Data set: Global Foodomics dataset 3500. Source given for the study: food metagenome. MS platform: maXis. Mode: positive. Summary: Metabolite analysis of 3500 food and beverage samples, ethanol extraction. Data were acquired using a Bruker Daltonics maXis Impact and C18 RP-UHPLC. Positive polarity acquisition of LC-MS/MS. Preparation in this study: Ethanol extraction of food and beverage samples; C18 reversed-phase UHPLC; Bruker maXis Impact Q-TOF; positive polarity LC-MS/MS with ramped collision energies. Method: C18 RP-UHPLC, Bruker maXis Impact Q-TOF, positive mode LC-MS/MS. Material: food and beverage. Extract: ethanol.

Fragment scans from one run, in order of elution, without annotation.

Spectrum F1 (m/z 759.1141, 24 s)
120.079 4365
121.082 517
138.089 940
622.029 9999
623.030 1579

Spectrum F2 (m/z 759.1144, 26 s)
120.079 3681
121.083 435
138.089 1125
622.029 9999
623.032 1836
624.033 353

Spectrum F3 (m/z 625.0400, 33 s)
477.989 444
540.006 1193
558.017 327
622.029 9999
623.032 1896

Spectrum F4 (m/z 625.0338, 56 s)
477.990 483
540.006 1171
558.016 385
622.029 9999
623.032 1805

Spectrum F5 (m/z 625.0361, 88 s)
477.989 433
540.006 1169
558.017 377
622.029 9999
623.032 1754

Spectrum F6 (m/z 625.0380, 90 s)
477.989 446
540.006 1162
558.017 381
622.029 9999
623.032 1954

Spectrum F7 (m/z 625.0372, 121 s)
477.989 438
540.006 1143
558.015 389
622.029 9999
623.032 1849

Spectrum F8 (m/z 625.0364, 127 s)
477.988 429
540.006 1291
558.016 434
622.029 9999
623.032 1859

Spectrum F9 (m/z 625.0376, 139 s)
477.988 407
540.006 1181
558.017 376
622.029 9999
623.032 1927

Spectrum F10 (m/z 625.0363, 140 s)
477.989 459
540.006 1215
558.016 390
622.029 9999
623.032 1898

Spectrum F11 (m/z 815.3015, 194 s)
367.106 2199
411.164 689
427.126 9999
428.130 2152
429.130 446
433.146 465
815.305 457

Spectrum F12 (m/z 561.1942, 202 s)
123.039 582
202.061 493
219.061 683
251.125 481
267.132 451
351.099 849
365.119 1057
399.139 1894
400.144 707
561.197 9999

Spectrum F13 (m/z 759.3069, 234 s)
313.179 350
331.190 3401
332.194 771
349.200 9999
350.204 2057
351.204 465
511.253 1579
512.260 363

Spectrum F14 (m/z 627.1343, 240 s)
163.038 565
303.049 9999
304.054 1859
542.009 379
623.036 472
624.037 5454
625.035 940

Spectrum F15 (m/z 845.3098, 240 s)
163.038 385
273.058 482
331.190 3347
332.190 498
349.200 9999
350.203 2268
351.202 381

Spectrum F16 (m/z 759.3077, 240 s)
123.074 317
127.036 638
147.068 317
163.037 531
185.021 531
221.040 452
303.157 531
313.184 420
331.188 4216
332.189 951
349.199 9999
350.203 2561
351.216 317
381.064 634
383.074 1062
384.076 567
501.085 313
561.101 571
579.110 1961
580.117 551

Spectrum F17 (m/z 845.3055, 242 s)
127.037 321
331.189 3042
332.192 744
349.200 9999
350.203 2573
603.202 917

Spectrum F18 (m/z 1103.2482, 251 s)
163.038 854
177.055 445
185.021 1550
221.041 1182
383.073 9999
384.074 1164
463.083 2446
507.060 573
622.022 450

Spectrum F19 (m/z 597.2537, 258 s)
165.055 389
177.052 1043
191.069 1069
287.055 305
303.159 1084
331.190 8686
332.193 1670
349.199 9999
350.204 2076
351.204 377

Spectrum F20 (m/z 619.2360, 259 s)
269.936 345
287.949 329
289.942 701
290.927 340
291.936 417
329.957 343
331.953 1085
351.959 623
353.955 360
373.965 400
393.970 2085
395.965 337
413.976 1357
415.973 1439
455.986 1787
457.984 666
475.993 2331
477.990 3650
478.986 355
540.006 9999
541.008 857
558.017 3591

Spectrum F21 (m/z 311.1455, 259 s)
92.049 1429
108.043 3259
141.050 322
154.060 953
155.067 539
156.010 3603
156.075 9999
157.079 751
173.057 792
218.023 1485
230.079 435
245.101 751

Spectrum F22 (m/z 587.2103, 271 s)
123.040 205
145.026 171
177.056 232
181.085 311
209.076 286
253.105 186
287.053 167
325.002 205
328.157 167
341.160 213
343.010 332
353.166 176
357.148 209
361.022 475
362.026 343
379.035 240
393.151 209
411.161 182
455.988 217
475.998 209
558.015 991
587.210 9999

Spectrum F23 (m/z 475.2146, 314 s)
89.038 418
123.040 1498
123.080 457
133.028 348
135.042 1227
137.058 1049
139.006 488
145.025 1409
146.034 422
151.037 422
163.037 9999
164.039 1216
165.050 623
173.023 763
181.083 379
197.078 798
239.059 507
255.122 348
268.069 376
293.133 426
319.055 368
345.153 368

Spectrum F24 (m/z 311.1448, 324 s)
108.019 691
119.050 588
123.040 307
123.080 419
136.015 914
154.029 314
226.061 889
254.056 9999
271.058 717
282.051 8534
285.037 471
299.052 908
300.062 2392

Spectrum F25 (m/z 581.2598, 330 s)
123.042 501
123.115 628
165.051 394
177.056 342
181.081 366
193.083 398
209.075 422
237.114 551
237.144 501
249.111 309
267.126 464
287.168 1064
301.181 349
315.195 9584
316.197 1776
329.176 438
330.176 373
333.205 9999
334.208 2120
335.212 492
369.169 497
558.025 551

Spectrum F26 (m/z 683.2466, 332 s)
123.038 1158
179.064 998
197.075 839
209.077 2084
211.092 1092
237.108 1937
251.123 1571
255.120 785
285.132 965
307.150 726
323.143 719
337.066 9999
337.159 1205
338.065 1478
339.139 1125
367.075 679
367.206 892
369.165 1798
381.186 739
385.184 679
437.202 852
681.346 666

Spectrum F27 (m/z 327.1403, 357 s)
95.048 752
97.065 604
98.984 649
123.080 978
125.024 572
137.095 521
139.005 1119
161.060 489
168.003 1106
191.107 637
193.048 502
209.076 579
233.050 502
258.052 1704
267.112 553
283.053 624
286.045 1350
300.060 1350
301.069 9999
302.072 746
325.158 804

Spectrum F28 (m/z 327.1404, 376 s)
132.055 406
133.063 661
135.043 380
136.015 465
240.076 691
268.071 9999
269.076 933
271.059 384
285.075 474
296.067 8896
297.070 837
299.055 382
313.069 912
314.077 3286
315.078 466

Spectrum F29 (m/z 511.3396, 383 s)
97.063 830
121.062 643
123.040 3291
137.054 1120
177.084 636
183.062 643
193.080 1196
197.076 989
209.076 864
237.107 1535
249.106 719
251.123 788
267.117 1936
268.119 719
279.119 671
283.114 719
293.133 871
323.145 774
325.165 685
381.198 698
509.332 733
511.341 9999

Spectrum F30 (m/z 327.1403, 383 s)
123.079 460
133.064 536
136.016 516
183.078 526
197.099 501
203.106 458
215.105 2289
223.109 774
231.102 453
240.079 850
259.096 1439
267.174 723
268.073 9999
269.075 822
273.182 516
283.171 880
285.071 460
296.066 8031
297.071 1376
313.072 1037
314.077 3513
315.079 698
